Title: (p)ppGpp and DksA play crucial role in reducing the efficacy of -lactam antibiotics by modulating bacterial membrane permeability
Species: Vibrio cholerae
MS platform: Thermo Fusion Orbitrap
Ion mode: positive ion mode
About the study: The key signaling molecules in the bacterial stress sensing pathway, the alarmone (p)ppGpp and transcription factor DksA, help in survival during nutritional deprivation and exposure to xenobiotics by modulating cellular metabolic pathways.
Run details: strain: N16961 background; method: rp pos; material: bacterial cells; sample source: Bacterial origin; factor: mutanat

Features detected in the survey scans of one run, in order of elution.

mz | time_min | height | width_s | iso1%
151.9746 | 2.61 | 4.1e3 | 28 | -
145.0860 | 2.61 | 4.0e3 | 12 | -
321.3194 | 2.61 | 3.8e3 | 7 | -
174.0761 | 2.61 | 3.4e3 | 12 | -
272.2665 | 2.61 | 3.2e3 | 19 | -
535.1884 | 2.64 | 8.3e3 | 16 | -
243.1955 | 2.64 | 4.9e3 | 14 | -
267.2319 | 2.64 | 4.8e3 | 48 | -
101.0235 | 2.64 | 3.9e3 | 35 | -
177.9560 | 2.67 | 2.6e4 | 163 | -
130.9652 | 2.67 | 2.4e4 | 27 | -
246.1449 | 2.67 | 1.3e4 | 11 | -
225.2213 | 2.67 | 1.1e4 | 159 | -
299.2945 | 2.67 | 1.1e4 | 156 | -
183.1015 | 2.67 | 1.1e4 | 14 | -
163.1118 | 2.67 | 1.0e4 | 193 | -
115.0389 | 2.67 | 8.1e3 | 16 | -
217.1587 | 2.67 | 4.9e3 | 18 | -
242.2196 | 2.67 | 4.3e3 | 27 | -
123.0441 | 2.70 | 1.6e4 | 12 | -
147.0441 | 2.70 | 1.1e4 | 9 | -
167.9716 | 2.70 | 9.6e3 | 37 | -
107.0493 | 2.70 | 8.9e3 | 163 | -
226.0451 | 2.70 | 8.3e3 | 7 | -
266.0336 | 2.70 | 6.9e3 | 9 | -
143.1179 | 2.70 | 6.5e3 | 9 | -
95.0492 | 2.70 | 3.8e3 | 14 | -
145.1224 | 2.73 | 2.6e4 | 145 | -
149.0449 | 2.73 | 1.2e4 | 128 | -
146.9376 | 2.73 | 9.4e3 | 126 | -
421.3223 | 2.73 | 6.9e3 | 154 | -
181.0287 | 2.73 | 6.0e3 | 21 | -
362.1388 | 2.73 | 5.4e3 | 99 | -
174.1278 | 2.73 | 5.1e3 | 99 | -
207.1592 | 2.73 | 4.2e3 | 14 | -
252.1887 | 2.73 | 3.3e3 | 11 | -
97.0649 | 2.76 | 1.7e4 | 410 | -
106.9921 | 2.76 | 1.1e4 | 117 | -
175.1329 | 2.76 | 6.8e3 | 175 | -
116.1071 | 2.76 | 6.4e3 | 179 | -
118.0500 | 2.76 | 6.4e3 | 122 | -
299.1264 | 2.76 | 6.3e3 | 154 | -
265.0853 | 2.76 | 5.5e3 | 9 | -
253.1800 | 2.76 | 5.3e3 | 34 | -
187.1693 | 2.76 | 5.3e3 | 103 | -
158.1257 | 2.76 | 5.0e3 | 11 | -
128.1071 | 2.76 | 4.9e3 | 57 | -
428.3817 | 2.76 | 3.9e3 | 14 | -
191.1794 | 2.76 | 3.7e3 | 7 | -
183.1744 | 2.79 | 1.7e4 | 195 | -
141.0910 | 2.79 | 1.4e4 | 28 | -
441.2977 | 2.79 | 1.4e4 | 78 | -
406.3528 | 2.79 | 1.3e4 | 7 | -
176.9845 | 2.79 | 7.3e3 | 154 | -
172.1413 | 2.79 | 5.2e3 | 16 | -
207.2107 | 2.79 | 4.5e3 | 12 | -
175.1482 | 2.79 | 4.0e3 | 32 | -
189.1122 | 2.79 | 3.7e3 | 27 | -
391.1088 | 2.82 | 1.6e4 | 163 | -
183.1014 | 2.82 | 7.8e3 | 9 | -
369.3518 | 2.82 | 6.2e3 | 149 | -
431.0681 | 2.82 | 5.9e3 | 105 | -
245.9490 | 2.82 | 5.1e3 | 39 | -
133.1006 | 2.85 | 1.2e4 | 21 | -
166.9863 | 2.85 | 6.5e3 | 117 | -
235.1904 | 2.85 | 4.5e3 | 27 | -
211.1330 | 2.85 | 4.3e3 | 12 | -
163.0754 | 2.85 | 3.3e3 | 14 | -
219.1339 | 2.88 | 3.0e4 | 11 | -
105.0034 | 2.88 | 2.4e4 | 136 | 16
249.1850 | 2.88 | 1.7e4 | 156 | -
260.1970 | 2.88 | 4.9e3 | 7 | -
205.1223 | 2.88 | 4.8e3 | 78 | -
90.0632 | 2.88 | 4.4e3 | 37 | -
130.1309 | 2.88 | 4.1e3 | 18 | -
148.9758 | 2.91 | 4.6e4 | 35 | -
157.1587 | 2.91 | 2.0e4 | 193 | -
299.1004 | 2.91 | 1.2e4 | 9 | -
112.0839 | 2.91 | 4.7e3 | 51 | -
464.1306 | 2.91 | 4.7e3 | 25 | -
194.1621 | 2.91 | 3.9e3 | 21 | -
241.2526 | 2.91 | 3.7e3 | 23 | -
299.0618 | 2.94 | 2.5e4 | 190 | -
227.2370 | 2.94 | 1.3e4 | 190 | -
253.2164 | 2.94 | 1.1e4 | 509 | -
406.1458 | 2.94 | 8.9e3 | 12 | -
247.1289 | 2.94 | 7.5e3 | 23 | -
352.0905 | 2.94 | 6.5e3 | 14 | -
179.1067 | 2.94 | 5.2e3 | 81 | -
155.1341 | 2.94 | 3.9e3 | 58 | -
394.3471 | 2.94 | 3.4e3 | 11 | -
165.0910 | 2.97 | 4.6e4 | 48 | -
233.1496 | 2.97 | 2.1e4 | 9 | -
255.1721 | 2.97 | 7.4e3 | 161 | -
260.1605 | 3.00 | 1.6e4 | 11 | -
329.0562 | 3.00 | 5.3e3 | 9 | -
161.9696 | 3.00 | 5.2e3 | 83 | -
191.1794 | 3.00 | 4.3e3 | 19 | -
187.0965 | 3.00 | 3.5e3 | 27 | -
194.1469 | 3.00 | 3.4e3 | 21 | -
281.0745 | 3.02 | 3.6e4 | 14 | 11
154.0839 | 3.02 | 2.2e4 | 9 | -
406.3529 | 3.02 | 2.1e4 | 9 | -
390.1872 | 3.02 | 1.9e4 | 7 | -
418.3166 | 3.02 | 1.5e4 | 7 | -
392.3373 | 3.02 | 1.2e4 | 7 | -
364.2694 | 3.02 | 8.9e3 | 7 | -
237.1846 | 3.02 | 5.6e3 | 32 | -
241.0819 | 3.02 | 4.6e3 | 7 | -
256.1600 | 3.02 | 4.4e3 | 37 | -
130.9652 | 3.05 | 1.9e4 | 9 | -
183.1015 | 3.05 | 8.0e3 | 14 | -
128.1152 | 3.05 | 6.8e3 | 177 | -
115.0389 | 3.05 | 6.7e3 | 11 | -
97.0077 | 3.05 | 6.5e3 | 34 | -
373.0807 | 3.05 | 6.3e3 | 50 | -
161.0961 | 3.05 | 6.1e3 | 168 | -
332.2796 | 3.05 | 5.1e3 | 78 | -
203.1067 | 3.05 | 4.8e3 | 18 | -
139.0390 | 3.05 | 3.9e3 | 39 | -
133.1013 | 3.08 | 1.3e4 | 266 | -
223.1604 | 3.08 | 6.3e3 | 94 | -
310.2071 | 3.08 | 6.3e3 | 126 | -
112.0758 | 3.08 | 4.7e3 | 18 | -
267.1957 | 3.08 | 4.1e3 | 32 | -
231.1955 | 3.08 | 3.7e3 | 20 | -
306.2428 | 3.08 | 3.6e3 | 39 | -
265.2163 | 3.11 | 4.4e3 | 7 | -
143.0339 | 3.11 | 3.8e3 | 28 | -
81.0530 | 3.11 | 3.3e3 | 12 | -
308.0812 | 3.14 | 3.3e4 | 20 | -
127.0754 | 3.14 | 1.8e4 | 204 | -
635.1416 | 3.14 | 1.5e4 | 20 | -
151.0754 | 3.14 | 1.3e4 | 73 | -
141.0909 | 3.14 | 1.2e4 | 7 | -
156.1383 | 3.14 | 1.2e4 | 11 | -
71.0493 | 3.14 | 1.1e4 | 333 | -
165.1387 | 3.14 | 6.2e3 | 179 | -
189.0006 | 3.14 | 5.5e3 | 57 | -
313.1143 | 3.14 | 5.5e3 | 11 | -
115.0503 | 3.14 | 5.1e3 | 55 | -
107.9506 | 3.14 | 4.8e3 | 12 | -
111.0234 | 3.17 | 1.9e4 | 221 | -
463.1458 | 3.17 | 1.6e4 | 167 | -
239.2370 | 3.17 | 7.9e3 | 159 | -
199.1329 | 3.17 | 7.6e3 | 174 | -
218.2196 | 3.17 | 6.5e3 | 161 | -
125.0428 | 3.17 | 5.9e3 | 48 | -
265.0854 | 3.17 | 5.6e3 | 7 | -
657.1236 | 3.17 | 4.7e3 | 7 | -
251.2007 | 3.17 | 4.4e3 | 11 | -
145.0347 | 3.17 | 3.9e3 | 18 | -
217.1588 | 3.17 | 3.8e3 | 32 | -
180.1020 | 3.17 | 3.8e3 | 11 | -
96.0890 | 3.17 | 3.4e3 | 28 | -
165.0910 | 3.20 | 4.0e4 | 30 | 16
227.9383 | 3.20 | 1.2e4 | 85 | -
169.0860 | 3.20 | 6.4e3 | 154 | -
270.2509 | 3.20 | 4.9e3 | 16 | -
280.0968 | 3.20 | 4.9e3 | 30 | -
286.2823 | 3.20 | 3.6e3 | 7 | -
241.2050 | 3.20 | 3.5e3 | 14 | -
375.1876 | 3.23 | 1.2e4 | 11 | -
115.0383 | 3.23 | 5.4e3 | 11 | -
237.1843 | 3.23 | 4.8e3 | 25 | -
141.0659 | 3.23 | 4.3e3 | 67 | -
189.1638 | 3.23 | 4.3e3 | 58 | -
255.1955 | 3.26 | 5.7e3 | 94 | -
187.0965 | 3.26 | 5.6e3 | 39 | -
236.2091 | 3.26 | 4.9e3 | 34 | -
266.9780 | 3.26 | 4.7e3 | 18 | -
127.0503 | 3.29 | 3.7e4 | 9 | -
356.0692 | 3.29 | 1.1e4 | 101 | -
218.1833 | 3.29 | 5.6e3 | 50 | -
165.1275 | 3.29 | 5.0e3 | 39 | -
131.9505 | 3.29 | 4.4e3 | 58 | -
174.1278 | 3.32 | 5.2e3 | 43 | -
151.9747 | 3.32 | 4.9e3 | 12 | -
163.0754 | 3.32 | 4.1e3 | 23 | -
203.1795 | 3.35 | 8.0e3 | 177 | -
86.1047 | 3.35 | 5.7e3 | 30 | -
150.1125 | 3.35 | 5.7e3 | 16 | -
241.1799 | 3.35 | 4.8e3 | 48 | -
242.2196 | 3.35 | 4.5e3 | 32 | -
95.0493 | 3.35 | 4.3e3 | 21 | -
219.2108 | 3.35 | 3.9e3 | 9 | -
189.1122 | 3.35 | 3.6e3 | 37 | -
278.2327 | 3.35 | 3.3e3 | 12 | -
301.0587 | 3.35 | 3.0e3 | 12 | -
169.0471 | 3.38 | 1.6e4 | 9 | -
129.0547 | 3.38 | 1.3e4 | 11 | -
248.9674 | 3.38 | 8.0e3 | 74 | -
193.1220 | 3.38 | 7.9e3 | 53 | -
207.1592 | 3.38 | 5.2e3 | 53 | -
223.1604 | 3.38 | 5.1e3 | 32 | -
302.1721 | 3.38 | 4.8e3 | 43 | -
177.1274 | 3.38 | 4.5e3 | 19 | -
137.0459 | 3.38 | 4.2e3 | 12 | -
80.9480 | 3.38 | 4.1e3 | 25 | -
307.1123 | 3.38 | 3.9e3 | 16 | -
